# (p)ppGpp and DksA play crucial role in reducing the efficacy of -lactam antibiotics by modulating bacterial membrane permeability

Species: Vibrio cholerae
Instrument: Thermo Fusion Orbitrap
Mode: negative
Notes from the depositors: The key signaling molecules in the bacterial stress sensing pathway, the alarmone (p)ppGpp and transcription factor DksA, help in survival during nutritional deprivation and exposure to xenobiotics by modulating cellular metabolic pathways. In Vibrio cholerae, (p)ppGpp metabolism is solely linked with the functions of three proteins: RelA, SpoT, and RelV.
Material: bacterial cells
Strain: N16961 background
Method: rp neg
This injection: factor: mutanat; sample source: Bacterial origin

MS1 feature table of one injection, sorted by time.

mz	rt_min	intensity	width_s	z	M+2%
174.9987	8.61	1.7e4	12	-	-
91.0116	8.61	1.1e4	51	-	-
304.9142	8.61	9.5e3	103	-	-
440.8893	8.61	9.2e3	76	-	-
187.9344	8.61	7.3e3	14	-	-
372.9018	8.61	6.9e3	67	-	-
446.9060	8.64	3.3e4	140	-	-
326.9036	8.64	2.2e4	319	-	-
227.0113	8.64	1.9e4	48	-	-
218.9887	8.64	1.5e4	37	-	-
379.9312	8.64	1.4e4	96	-	-
195.0050	8.64	1.4e4	25	-	-
351.0450	8.64	1.4e4	44	-	-
271.0175	8.64	1.3e4	50	-	-
413.0256	8.64	1.1e4	62	-	-
384.8624	8.64	9.9e3	145	-	-
343.9788	8.64	9.6e3	18	-	-
274.9762	8.64	8.5e3	9	-	-
281.0058	8.64	8.3e3	48	-	-
271.0012	8.67	2.5e4	69	-	-
236.9957	8.67	2.2e4	50	-	-
278.9912	8.67	1.7e4	11	-	-
170.9874	8.67	1.5e4	48	-	-
357.9946	8.67	9.9e3	21	-	-
454.9976	8.67	9.8e3	23	-	-
385.0306	8.67	8.8e3	16	-	-
500.8534	8.67	6.5e3	14	-	-
242.9862	8.70	3.0e4	37	-	-
339.0088	8.70	2.9e4	50	-	-
252.9907	8.70	2.7e4	53	-	-
257.0019	8.70	2.1e4	39	-	-
294.9988	8.70	1.9e4	12	-	-
263.0121	8.70	1.7e4	21	-	-
321.0184	8.70	1.6e4	41	-	-
233.0044	8.70	1.1e4	55	-	-
301.0482	8.70	9.2e3	46	-	-
260.9967	8.73	3.1e4	36	-	-
383.0151	8.73	3.0e4	53	-	-
323.9095	8.73	2.9e4	128	-	-
286.9762	8.73	2.8e4	21	-	-
